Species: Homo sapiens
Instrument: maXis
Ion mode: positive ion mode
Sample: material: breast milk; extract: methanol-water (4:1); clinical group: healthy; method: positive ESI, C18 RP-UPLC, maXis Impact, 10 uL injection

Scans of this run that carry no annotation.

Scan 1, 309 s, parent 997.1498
183.150 31
184.150 13
198.125 20
211.144 27
226.118 100
233.136 12
298.184 12
323.169 25
324.230 13
340.158 12
349.185 14
354.177 22
410.237 16
448.231 12
453.245 16
507.230 19
624.368 19
716.360 15

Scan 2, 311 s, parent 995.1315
169.134 44
183.150 57
198.124 43
211.142 77
212.138 22
226.121 100
226.156 23
323.168 49
324.176 23
339.201 33
354.171 35
399.223 25
408.255 21
436.253 29
453.240 33
470.240 23
552.317 25
624.375 29

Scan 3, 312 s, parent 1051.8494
155.120 16
169.133 25
183.148 63
198.125 26
203.120 34
211.143 34
226.119 100
227.122 23
231.116 20
310.210 17
323.170 23
327.172 25
354.174 25
436.251 24
453.246 18
470.244 17
511.286 21
598.304 16

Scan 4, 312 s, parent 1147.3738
155.115 20
183.148 47
198.123 30
203.122 31
205.116 22
211.144 46
226.117 100
280.164 19
323.173 37
339.202 20
419.221 15
436.257 28
440.242 16
572.829 17
598.299 18
697.367 21
862.469 16
1059.618 23

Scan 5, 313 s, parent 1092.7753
110.072 17
169.132 35
183.148 52
211.143 57
226.118 100
233.130 25
268.162 15
286.138 18
324.229 15
325.226 16
327.165 16
339.199 18
354.171 20
381.221 18
410.243 16
436.250 23
511.282 21
533.306 17

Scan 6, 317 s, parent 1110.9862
136.074 21
183.148 35
198.125 15
207.110 16
211.144 45
217.129 16
226.119 100
268.167 33
282.180 19
323.174 16
354.180 22
410.244 16
436.250 17
453.255 19
456.288 18
566.332 18
567.340 30
572.326 26

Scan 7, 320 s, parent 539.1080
184.076 11
200.984 7
224.915 6
241.980 6
277.036 6
287.075 8
323.983 7
335.252 9
340.228 6
361.146 6
369.964 6
424.082 8
426.100 9
452.108 8
480.096 18
481.100 7
537.107 7
539.109 100

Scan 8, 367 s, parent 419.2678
136.948 6
169.006 7
177.997 5
189.051 6
203.079 5
211.104 19
229.114 19
245.069 11
247.123 68
247.313 7
248.119 14
256.900 5
265.132 100
266.139 8
283.145 19
350.416 7
355.204 7
401.247 6

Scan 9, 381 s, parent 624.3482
289.944 1
331.952 4
351.958 2
393.973 5
413.976 3
415.971 2
455.985 3
457.979 1
475.991 3
477.989 6
540.006 13
541.006 3
558.017 4
622.028 100

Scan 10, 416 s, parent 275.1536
80.966 4
128.044 3
132.999 3
147.000 3
149.023 7
177.063 6
193.070 6
198.128 3
209.122 4
226.982 3
239.131 16
240.137 3
252.861 3
255.169 4
257.141 28
258.147 5
273.160 3
275.152 100

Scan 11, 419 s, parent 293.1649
128.981 5
131.973 4
134.995 3
151.112 4
177.044 4
218.863 3
233.195 4
239.132 15
239.235 4
247.081 3
257.141 27
274.054 4
275.153 100
275.218 3
276.157 19
277.184 4
281.055 4
293.165 42

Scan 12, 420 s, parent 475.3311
133.972 6
137.004 6
163.162 9
169.024 6
194.933 6
213.047 7
215.976 7
239.103 8
251.025 6
255.129 7
257.141 26
275.154 100
276.163 18
293.163 43
311.169 6
331.026 6
339.008 8
386.020 7
